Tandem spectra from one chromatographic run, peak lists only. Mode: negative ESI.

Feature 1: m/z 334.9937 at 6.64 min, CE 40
334.9910	100
314.9835	78
294.9771	47
274.9926	17
267.1011	8
266.9852	54
264.9904	10
248.9967	8
246.9981	9
244.9846	13
228.9888	36
226.9906	14
223.1121	12
216.9881	15
186.9983	7
178.9916	11
170.9869	8
130.9430	31
116.9945	8
115.9196	26
108.9892	10
100.9323	11

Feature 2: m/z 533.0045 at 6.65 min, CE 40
532.9995	37
513.0063	16
493.0034	16
472.9967	20
464.2863	57
452.9878	19
388.9801	14
369.0201	15
349.0089	30
340.9844	21
329.0023	31
308.9962	30
302.9843	34
297.2705	21
296.9960	14
296.2669	100
295.2630	36
290.9874	20
288.9883	51
219.8066	47
78.9581	18
68.9945	14

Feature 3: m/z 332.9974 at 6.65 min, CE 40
312.9870	100
304.9837	19
292.9868	85
284.9947	33
272.9986	63
266.9854	95
264.9878	83
252.9874	57
248.9950	18
244.9813	39
229.0102	14
228.9880	27
226.9938	19
220.1580	48
216.9884	87
206.9874	16
196.8684	22
188.9967	15
178.9913	37
140.9945	16
116.9944	22
112.9841	27

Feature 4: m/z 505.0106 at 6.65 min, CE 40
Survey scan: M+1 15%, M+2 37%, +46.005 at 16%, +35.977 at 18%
505.0081	60
485.0044	28
464.9854	35
444.9953	23
424.9905	31
404.9855	23
400.9985	21
384.9887	14
380.9941	48
376.9790	13
364.9889	14
360.9872	52
340.9820	100
326.9867	11
318.9820	17
316.9859	12
290.9859	53
288.9899	26
272.9936	13
266.9867	13
174.9540	13
164.9264	16

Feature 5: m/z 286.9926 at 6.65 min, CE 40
286.9912	74
269.2118	5
266.9845	100
247.0002	24
238.9924	9
226.9925	21
220.9835	5
219.0553	13
218.9859	8
216.9888	24
206.9864	7
198.9979	5
192.9876	4
190.9912	5
182.9861	4
178.9922	8
170.9864	6
154.9911	7
142.9917	3
140.9941	3
116.9943	7
92.9945	5

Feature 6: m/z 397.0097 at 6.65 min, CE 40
376.9896	100
356.9847	89
336.9887	48
328.9794	35
326.9884	18
316.9882	45
308.9964	23
306.9839	18
296.9951	18
290.9854	83
288.9865	45
276.9902	19
272.9968	16
268.9848	18
252.9890	22
240.9881	59
218.1452	67
192.9286	44
146.9226	33
112.9845	22
90.9323	43
68.9947	18

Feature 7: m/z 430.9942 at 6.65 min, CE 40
430.9972	100
410.9860	48
390.9816	65
370.9875	39
350.9840	38
342.9832	18
340.9831	17
330.9767	24
326.9866	11
314.9869	16
306.9810	11
302.9845	39
274.9923	10
266.9854	11
264.9897	17
246.9989	11
228.9884	11
226.9914	10
222.9986	15
158.9775	17
92.9943	11
78.9575	22

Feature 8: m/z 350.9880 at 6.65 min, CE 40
350.9839	100
330.9868	44
310.9923	40
302.9843	25
290.9837	67
270.9983	10
266.9836	16
264.9892	14
262.9918	16
250.9922	11
246.9993	9
244.9835	16
240.9880	9
234.9984	9
219.0971	28
216.9887	18
214.9927	13
204.9895	8
194.9866	8
178.9916	14
130.9914	8
92.9945	9

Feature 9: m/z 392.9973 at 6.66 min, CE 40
372.9884	78
352.9810	100
332.9954	50
326.9883	14
324.9932	15
312.9890	52
306.9800	28
304.9863	17
302.9846	26
292.9817	36
284.9945	22
278.9870	18
276.9903	19
266.9844	40
264.9877	46
256.9844	13
240.9884	23
226.9925	15
217.9818	39
217.9547	18
216.9885	22
68.9947	15

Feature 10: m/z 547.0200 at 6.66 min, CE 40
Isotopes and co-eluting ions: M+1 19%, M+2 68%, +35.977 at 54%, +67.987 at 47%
527.0099	31
507.0069	42
486.9897	37
446.9927	37
426.9845	36
423.0043	37
402.9959	50
382.9955	52
362.9886	57
350.9883	33
343.0222	29
342.9819	61
326.9870	29
323.0092	57
314.9844	100
303.0056	47
282.9978	50
276.9898	31
264.9899	44
206.8969	54
78.9575	35
68.9944	29

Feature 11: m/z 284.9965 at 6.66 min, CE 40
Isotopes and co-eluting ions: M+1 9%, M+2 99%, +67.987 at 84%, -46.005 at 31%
285.0004	61
268.9430	15
264.9886	100
256.9845	7
244.9826	60
228.9892	6
224.9966	8
223.0280	10
220.2012	9
220.1750	6
216.9885	49
214.9915	6
197.0013	8
194.9873	9
178.9918	37
176.9952	6
148.9557	11
130.9436	7
120.9609	8
116.9938	6
115.9197	10
78.9578	9

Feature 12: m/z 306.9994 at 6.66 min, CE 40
286.9909	41
278.9863	20
266.9846	97
258.9995	9
247.0008	19
242.9849	5
240.9894	21
238.9916	14
226.9906	17
218.9863	13
216.9893	17
197.0024	6
190.9918	11
170.9855	5
170.9435	5
154.9915	4
142.9915	6
116.9945	7
115.9193	5
112.9841	11
102.9556	100
92.9945	7

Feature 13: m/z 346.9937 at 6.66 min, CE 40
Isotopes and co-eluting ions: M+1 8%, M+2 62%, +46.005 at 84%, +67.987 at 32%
346.9911	100
326.9845	53
306.9783	65
298.9911	11
290.9836	5
286.9910	13
280.9793	4
278.9854	34
276.9903	6
266.9863	10
260.9944	4
258.9968	10
240.9890	27
238.9911	10
228.9879	7
222.9975	5
218.9855	5
216.9879	4
202.9919	5
190.9904	9
116.9940	6
92.9945	6

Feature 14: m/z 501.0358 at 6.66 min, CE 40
480.9982	57
460.9965	44
440.9901	50
420.9860	41
400.9907	43
380.9874	24
376.9822	37
374.9920	22
360.9920	21
357.0164	43
356.9779	43
352.9890	29
337.0083	58
328.9832	39
326.9874	25
317.0008	59
314.9870	28
312.9872	35
296.9963	100
290.9865	91
276.9896	61
240.9884	40

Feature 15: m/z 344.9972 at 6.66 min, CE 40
324.9874	100
316.9843	26
304.9863	90
284.9942	71
280.9812	61
278.9857	50
277.0617	12
276.9879	45
266.9872	16
264.9880	84
260.9952	13
256.9822	39
240.9886	20
238.9932	13
228.9876	33
226.9918	11
218.9868	10
217.9504	81
209.0010	11
190.9913	13
152.9952	9
68.9944	10

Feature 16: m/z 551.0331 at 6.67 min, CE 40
531.0101	31
510.9996	19
470.9930	17
450.9967	30
430.9935	15
410.9913	17
407.0123	34
390.9862	15
387.0047	70
366.9967	56
346.9932	81
340.9836	38
338.9863	14
326.9858	100
324.9929	14
314.9875	22
296.9962	18
290.9855	22
276.9887	22
228.9873	14
219.2398	33
219.2131	51

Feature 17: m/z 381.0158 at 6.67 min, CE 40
360.9884	47
352.9835	7
340.9807	100
320.9949	30
314.9882	6
312.9919	11
300.9889	38
294.9810	12
292.9822	13
290.9856	31
280.9803	14
272.9962	11
266.9863	16
264.9896	16
252.9882	18
228.9885	13
218.0487	28
216.9892	10
214.9933	6
152.9952	8
116.9945	6
78.9580	9

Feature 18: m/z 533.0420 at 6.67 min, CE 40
513.0016	40
492.9999	32
473.0022	49
465.2894	41
464.2854	30
452.9863	32
432.9903	32
428.9977	50
412.9958	35
408.9861	32
388.9843	46
368.9782	40
349.0079	53
340.9848	54
329.0014	79
308.9956	92
302.9873	51
296.2672	100
295.2644	40
290.9877	49
288.9892	86
146.9225	31

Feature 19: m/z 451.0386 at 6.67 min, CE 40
430.9914	73
410.9854	61
405.2664	25
390.9796	100
370.9862	49
362.9916	25
350.9894	60
346.9946	27
342.9824	34
340.9850	33
326.9879	33
314.9844	41
307.0178	19
306.9818	36
304.9848	18
302.9892	26
287.0127	24
278.9862	37
274.9932	18
264.9895	26
246.9991	31
240.9896	26

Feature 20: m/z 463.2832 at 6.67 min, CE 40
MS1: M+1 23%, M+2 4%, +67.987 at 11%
463.2830	16
402.9792	1
296.2673	4
295.2643	100
185.0213	3
110.9841	2
78.9578	3

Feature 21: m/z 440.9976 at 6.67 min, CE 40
420.9870	77
400.9829	79
380.9845	75
360.9964	34
356.9972	27
352.9814	52
340.9919	42
336.9882	50
332.9951	30
316.9825	100
314.9857	55
312.9901	25
304.9147	31
292.9853	31
266.9856	75
264.9881	43
243.1968	25
240.9900	23
174.9564	26
152.9950	25
146.9606	25
78.9581	28

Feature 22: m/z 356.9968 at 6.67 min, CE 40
336.9879	70
316.9807	100
308.9968	10
296.9950	29
290.9852	25
288.9885	22
276.9868	30
272.9946	7
268.9827	29
266.9861	48
256.9814	6
252.9896	8
250.9929	6
240.9886	28
228.9886	8
222.9989	7
218.1545	16
218.1274	14
202.9926	9
154.9915	6
116.9945	15
92.9947	12

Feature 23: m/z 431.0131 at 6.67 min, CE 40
410.9902	76
390.9781	100
370.9869	56
350.9847	80
342.9846	27
340.9834	33
330.9773	44
326.9870	18
314.9841	36
306.9825	29
302.9839	60
278.9870	28
266.9848	19
264.9896	22
240.9888	17
226.9916	16
222.9977	17
218.7852	49
218.7590	21
202.9943	16
158.9773	18
78.9578	19

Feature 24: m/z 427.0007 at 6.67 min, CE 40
426.9966	100
406.9916	65
386.9937	53
366.9880	50
358.9953	29
346.9892	42
342.9780	16
340.9863	22
338.9883	28
326.9819	42
318.9789	30
307.0000	21
302.9880	15
300.9907	14
290.9883	41
282.9984	15
252.9896	29
250.9935	14
240.9896	17
222.9618	18
218.2566	59
112.9848	18

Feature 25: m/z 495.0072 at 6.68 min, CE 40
495.0068	100
475.0026	48
454.9971	43
434.9905	44
414.9793	60
374.9890	32
370.9923	21
366.9796	20
350.9860	29
338.9877	24
330.9824	35
326.9884	30
322.9942	18
302.9868	35
300.9902	24
288.9904	21
270.9987	18
267.2323	69
264.9900	20
252.9891	19
238.9924	19
112.9843	26

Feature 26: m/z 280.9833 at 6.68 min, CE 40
260.9990	53
252.9897	17
240.9884	100
232.9819	25
231.0059	5
221.0030	10
216.9897	9
214.9937	7
213.1491	7
212.9964	6
210.9993	4
204.9885	22
200.9967	8
194.9867	9
190.9917	6
166.9919	11
164.9952	6
144.9898	5
130.9913	8
116.9943	10
96.9589	21
68.9947	5

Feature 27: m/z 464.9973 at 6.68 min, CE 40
444.9969	3
424.9938	4
404.9915	4
384.9899	2
364.9855	4
358.9930	2
338.9882	2
320.9965	3
300.9909	4
297.2707	9
296.2676	100
295.2644	24
290.9865	3
288.9890	2
268.2006	3
267.2327	9
267.1965	13
252.9890	3
185.0210	2
152.9946	2
110.9838	3
78.9578	8

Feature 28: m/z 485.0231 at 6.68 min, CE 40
464.9966	71
444.9983	41
424.9975	81
404.9848	39
384.9948	36
376.9823	50
364.9854	31
360.9910	59
356.9981	34
340.9796	100
336.9897	34
326.9859	30
320.9962	31
308.9956	36
290.9842	49
288.9884	41
287.2251	35
266.9864	41
264.9904	38
252.9890	39
112.9842	37
78.9576	38

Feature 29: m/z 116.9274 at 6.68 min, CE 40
116.9277	100
100.9248	2
99.9247	18

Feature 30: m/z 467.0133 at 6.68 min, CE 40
446.9904	100
426.9922	60
406.9941	65
386.9869	77
376.9829	24
366.9870	54
360.9930	28
342.9940	31
340.9833	42
338.9841	71
322.9918	56
302.9847	90
300.9905	36
298.9940	37
298.2737	27
290.9868	63
278.9871	26
269.2121	31
264.9901	25
262.9940	37
221.1847	76
92.9943	31

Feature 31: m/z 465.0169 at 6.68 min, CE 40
444.9936	6
424.9884	7
404.9842	7
384.9916	7
376.9844	5
364.9830	7
356.9916	3
320.9951	4
318.9824	4
300.9911	4
297.2708	16
296.2676	100
295.2643	30
290.9852	6
288.9913	4
268.1997	6
267.2327	9
267.1965	14
252.9898	4
218.8276	11
185.0218	3
78.9580	9

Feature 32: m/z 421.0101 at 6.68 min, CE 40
400.9956	38
380.9890	31
360.9911	28
352.9843	13
340.9807	44
336.9927	11
320.9946	13
316.9818	23
314.9837	17
312.9912	17
300.9870	16
292.9857	12
290.9876	14
266.9847	20
264.9901	14
253.2170	100
218.2127	41
216.9896	9
152.9950	19
148.9560	15
92.9945	9
78.9580	18

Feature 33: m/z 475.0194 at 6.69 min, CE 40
455.0005	16
434.9864	21
426.9881	6
425.2914	7
414.9829	31
407.2803	100
405.2671	15
394.9935	16
386.9917	6
374.9866	19
354.9843	13
350.9859	6
328.9866	7
326.9850	18
318.9882	5
302.9863	9
298.9949	5
290.9872	8
288.9895	8
266.9839	5
240.9883	5
192.9891	5

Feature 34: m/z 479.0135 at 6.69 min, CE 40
458.9974	68
438.9946	86
418.9923	73
398.9932	62
378.9907	52
370.9871	34
358.9789	30
352.9826	26
350.9897	53
342.8743	29
338.9862	24
334.9919	24
314.9882	57
312.9904	28
302.9866	55
292.9831	25
290.9874	28
274.9931	35
274.8864	59
264.9898	29
216.9895	24
206.8971	100

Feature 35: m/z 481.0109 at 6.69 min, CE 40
460.9885	100
440.9921	87
420.9915	83
400.9798	87
380.9865	37
360.9900	36
356.9756	28
352.9887	32
350.9883	33
328.9847	30
316.9967	27
314.9858	35
296.9951	53
293.0031	27
290.9853	58
276.9900	54
272.9948	34
264.9891	28
253.2186	96
252.9895	29
240.9893	35
202.9916	27

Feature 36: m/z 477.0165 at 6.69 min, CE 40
456.9944	86
436.9884	71
416.9869	91
408.2827	92
396.9888	79
376.9809	100
356.9949	34
352.9938	29
332.9962	44
330.9834	40
326.9870	44
312.9904	29
308.9963	27
302.9857	42
300.9875	37
292.9848	25
290.9857	33
288.9888	29
268.9839	23
264.9899	51
252.9884	20
224.8356	20

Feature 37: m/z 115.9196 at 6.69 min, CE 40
115.9198	100
100.9247	1
99.9246	47

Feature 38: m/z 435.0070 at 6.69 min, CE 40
414.9835	22
394.9881	14
374.9852	18
354.9780	14
330.9976	6
328.9813	12
326.9861	15
314.9890	6
311.9740	14
310.9929	8
306.9789	5
290.9859	13
288.9917	7
276.9898	5
267.2328	100
266.9879	6
240.9884	7
219.1178	16
216.9891	5
167.0106	7
92.9948	7
78.9578	7

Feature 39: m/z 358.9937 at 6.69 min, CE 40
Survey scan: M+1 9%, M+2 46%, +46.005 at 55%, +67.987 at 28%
358.9922	100
342.9620	24
338.9840	31
318.9779	30
310.9911	5
298.9893	9
292.9814	5
290.9848	30
288.9893	5
284.9727	6
278.9820	7
268.9828	5
268.9424	12
254.9854	6
252.9898	8
250.9913	6
242.9855	4
240.9883	6
230.9859	3
202.9917	4
92.9942	3
74.9894	4

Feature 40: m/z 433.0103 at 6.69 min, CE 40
412.9883	66
392.9903	78
372.9892	90
364.9883	25
352.9804	93
332.9932	37
328.9876	25
324.9921	27
312.9885	23
308.9960	29
306.9815	31
304.9858	23
302.9842	39
288.9889	44
284.9728	100
278.9860	31
276.9890	33
268.9433	31
264.9890	30
240.9885	40
218.1232	39
218.0959	44

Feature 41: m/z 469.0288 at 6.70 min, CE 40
448.9893	83
428.9917	72
408.9856	98
388.9836	92
368.9928	56
348.9912	52
344.9760	39
340.9872	49
325.0074	64
320.9971	37
314.9876	57
305.0025	95
302.9880	49
300.9899	32
290.9872	38
284.9962	85
278.9871	64
266.9857	45
264.9887	100
228.9907	43
112.9844	34
92.9948	38

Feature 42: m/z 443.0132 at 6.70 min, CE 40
422.9931	61
402.9800	76
382.9896	56
374.9903	11
362.9843	51
352.9872	17
342.9861	43
338.9882	15
334.9927	18
326.9877	20
322.9971	14
316.9834	12
314.9850	37
290.9875	28
276.9884	16
266.9871	13
240.9898	20
238.9319	25
217.7562	100
112.9850	15
102.9557	67
68.9944	12

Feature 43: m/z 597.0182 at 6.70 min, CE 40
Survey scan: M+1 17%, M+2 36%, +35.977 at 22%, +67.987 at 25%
597.0268	21
557.0035	11
476.9904	8
473.0031	8
452.9919	9
412.9765	12
392.9713	17
388.9821	8
373.0076	20
364.9850	21
353.0001	25
346.9941	12
342.9809	11
332.9958	30
326.9849	23
314.9875	21
312.9874	19
290.9867	10
276.9876	13
217.8089	8
217.7883	100
198.9991	7

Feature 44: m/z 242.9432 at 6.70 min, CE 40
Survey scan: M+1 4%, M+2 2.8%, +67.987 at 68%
225.1495	2
223.0020	5
222.9793	2
218.8181	5
218.7925	1
214.9928	1
203.0118	1
202.9928	5
194.9875	3
182.9879	1
181.1587	2
174.9553	100
166.9916	1
160.9759	3
154.9922	1
146.9602	75
128.9948	2
118.9650	18
116.9947	2
116.9278	1
92.9946	3

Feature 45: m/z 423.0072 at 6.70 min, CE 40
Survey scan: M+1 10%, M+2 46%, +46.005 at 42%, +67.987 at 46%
402.9816	100
382.9894	81
362.9853	82
358.9926	57
342.9804	87
320.0587	23
318.9979	43
316.9852	31
314.9843	76
312.9906	20
298.9919	71
284.9742	29
278.9842	95
276.9898	24
274.9934	26
266.9871	28
264.9885	21
255.2325	31
254.2211	34
246.9992	24
228.9887	22
92.9948	18

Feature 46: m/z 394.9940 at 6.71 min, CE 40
394.9937	100
374.9882	68
354.9826	62
334.9913	60
330.9760	20
328.9822	23
326.9852	23
314.9838	74
306.9775	28
294.9995	15
290.9880	14
288.9903	16
286.9953	14
278.9868	20
268.9811	21
240.9887	34
238.9931	13
227.2013	71
219.0695	13
190.9275	28
146.9382	20
102.9474	24

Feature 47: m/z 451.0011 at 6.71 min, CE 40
451.0023	100
430.9960	51
410.9858	46
405.2654	23
390.9796	82
370.9908	29
362.9882	19
350.9824	34
346.9939	22
342.9830	27
340.9847	23
326.9885	25
314.9887	23
306.9805	27
302.9865	18
287.0118	14
278.9872	30
276.9903	16
264.9901	22
246.9984	15
240.9877	15
216.9892	14

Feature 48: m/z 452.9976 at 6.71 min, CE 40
452.9985	16
432.9971	7
425.2921	4
412.9824	8
407.2801	100
405.2646	5
392.9784	10
372.9937	6
364.9844	6
352.9807	7
348.9896	5
328.9854	5
326.9873	4
324.9910	5
304.9852	4
288.9895	3
278.9853	3
248.9602	27
240.9880	3
219.9377	7
180.9724	16
112.9844	79

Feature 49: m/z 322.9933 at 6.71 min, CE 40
322.9897	100
302.9836	75
283.0036	15
282.9814	36
277.0601	6
274.9933	6
266.9849	6
262.9918	21
255.1226	8
255.0694	6
254.9834	17
252.9893	7
242.9865	8
234.9985	11
216.9887	33
214.9926	13
198.9980	7
187.1331	8
178.9919	9
116.9945	8
96.9590	6
92.9945	8

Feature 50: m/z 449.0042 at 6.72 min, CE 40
448.9995	100
428.9900	64
408.9868	58
388.9829	51
368.9789	47
344.9753	17
340.9863	33
328.9853	20
320.9952	18
305.0022	27
302.9861	31
300.9853	35
290.9867	21
281.2485	17
281.0037	15
278.9879	15
264.9900	31
252.9882	21
240.9894	19
228.9885	15
218.0797	35
218.0526	50

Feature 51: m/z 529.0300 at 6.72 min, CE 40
509.0072	95
489.0007	95
469.0062	95
448.9942	100
428.9826	67
408.9854	57
405.0106	51
400.9818	55
385.0004	58
380.9853	58
364.9954	62
362.9854	54
352.9855	63
345.0376	60
344.9957	91
342.9847	51
324.9923	100
314.9863	86
304.9839	67
296.9974	62
290.9870	65
276.9902	86

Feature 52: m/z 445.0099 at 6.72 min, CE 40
445.0055	100
424.9973	63
404.9894	56
384.9866	51
376.9847	29
364.9808	81
356.9800	15
338.9872	23
336.9936	22
324.9908	27
320.9951	21
318.9823	24
316.9853	26
314.9866	19
300.9883	23
290.9836	38
288.9890	25
276.9883	21
252.9896	23
240.9883	22
228.9895	15
104.9528	19

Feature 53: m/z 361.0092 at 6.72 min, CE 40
340.9795	24
320.9961	10
312.9906	2
300.9892	16
293.1756	52
290.9859	7
280.9814	8
272.9951	7
266.9861	2
264.9899	2
254.9858	4
252.9883	11
237.1095	3
236.1050	85
221.1542	100
220.1463	38
218.0933	2
204.9881	2
193.1588	2
192.1150	7
177.0907	3
71.0126	9

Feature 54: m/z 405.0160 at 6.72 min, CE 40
384.9903	72
364.9819	100
344.9902	40
324.9888	67
316.9843	19
314.9865	18
304.9820	29
296.9954	28
290.9861	20
281.0016	22
278.9834	36
276.9870	36
268.9840	16
268.8679	21
260.9955	28
254.9849	16
240.9892	53
228.9887	13
200.8810	34
172.8849	15
92.9947	16
68.9946	18

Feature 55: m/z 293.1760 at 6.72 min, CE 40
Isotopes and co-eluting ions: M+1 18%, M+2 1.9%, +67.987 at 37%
293.1758	29
272.9963	4
252.9870	3
249.1845	2
242.9869	1
237.1091	5
236.1052	76
236.0473	1
222.1576	6
221.1543	100
221.1019	1
220.1465	47
218.0941	2
205.1229	4
193.1590	8
192.1148	8
177.0912	4
136.0881	3
92.9950	1
71.0126	7
59.0251	1

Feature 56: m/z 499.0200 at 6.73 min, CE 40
478.9983	65
459.0026	66
438.9931	60
418.9912	64
398.9914	59
378.9869	32
375.0023	34
354.9953	40
352.9865	58
350.9839	38
334.9926	48
326.9871	26
314.9850	100
306.9796	27
290.9865	54
278.9834	30
266.9844	23
264.9887	39
240.9876	41
228.9873	27
202.9904	24
158.9767	38

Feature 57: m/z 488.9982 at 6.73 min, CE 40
488.9967	60
468.9948	37
448.9919	41
428.9874	31
408.9867	36
388.9815	32
380.9863	10
368.9965	13
352.8532	15
348.9902	11
342.9815	12
340.9907	13
322.9924	10
314.9846	18
302.9857	9
290.9857	10
278.9865	10
253.2168	18
148.9548	15
98.9546	16
96.9588	100
68.9944	14

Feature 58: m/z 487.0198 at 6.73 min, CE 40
466.9974	6
446.9916	8
426.9882	7
406.9930	7
402.9754	2
386.9889	3
383.0150	2
366.9827	5
363.0035	7
358.9889	3
350.9843	2
342.9989	8
340.9842	3
338.9840	4
322.9918	15
316.9841	3
314.9856	3
302.9848	13
266.9874	4
252.9890	3
96.9589	100
79.9562	2

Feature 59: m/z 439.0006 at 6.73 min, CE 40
439.0009	77
418.9937	53
407.2805	100
398.9889	48
378.9808	64
358.9913	47
354.9828	13
352.9850	13
350.9877	18
338.9840	42
330.9847	18
314.9896	18
312.9941	10
310.9956	13
302.9836	29
290.9883	24
288.9912	13
266.9852	13
264.9898	17
252.9889	13
241.1806	27
221.1423	29

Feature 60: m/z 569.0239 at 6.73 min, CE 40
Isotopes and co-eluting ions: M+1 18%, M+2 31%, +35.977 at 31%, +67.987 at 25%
549.0137	35
529.0032	20
508.9915	18
488.9918	21
468.9902	15
445.0068	22
428.9837	15
425.0037	38
404.9937	50
400.9858	14
384.9892	57
378.9847	12
364.9817	100
362.9878	16
355.0000	12
352.9844	12
334.9958	14
332.9993	14
314.9865	36
302.9882	14
282.3324	13
92.9945	14

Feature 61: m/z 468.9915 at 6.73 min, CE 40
468.9983	90
448.9947	53
428.9819	50
408.9875	43
388.9825	49
368.9941	26
364.9861	20
348.9919	21
340.9872	28
325.0077	28
320.9933	19
314.9877	20
305.0024	38
302.9874	27
284.9969	38
278.9861	30
266.9859	20
264.9883	56
252.9884	16
218.2526	100
112.9843	19
92.9948	16

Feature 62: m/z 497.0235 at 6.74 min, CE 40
476.9964	34
456.9978	36
436.9865	44
416.9897	27
396.9887	28
390.9886	19
376.9873	28
361.1618	68
352.9863	15
350.9849	18
332.9972	27
330.9836	18
312.9902	24
302.9875	27
293.1762	27
292.9832	19
290.9867	16
264.9887	27
236.1056	43
221.1543	52
220.1466	21
217.9913	100

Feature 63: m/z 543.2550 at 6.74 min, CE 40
543.2582	10
523.0093	14
503.0045	11
483.0004	9
475.2679	100
462.9960	10
407.2799	94
405.2682	9
398.9925	7
376.9826	7
374.9904	8
359.0046	8
350.9878	7
338.9884	13
326.9857	12
314.9874	10
298.9936	11
288.9893	7
270.9986	7
264.9888	8
218.7598	41
112.9843	20

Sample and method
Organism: Edwardsiella tarda
Mass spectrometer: Agilent 6470A
Time: 5 h
Strain: ATCC 15947
Medium: M9 minimal medium
Material: Bacterial cells
Treatment: exogenous L-arginine
Run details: sample source: Wild-type
Project: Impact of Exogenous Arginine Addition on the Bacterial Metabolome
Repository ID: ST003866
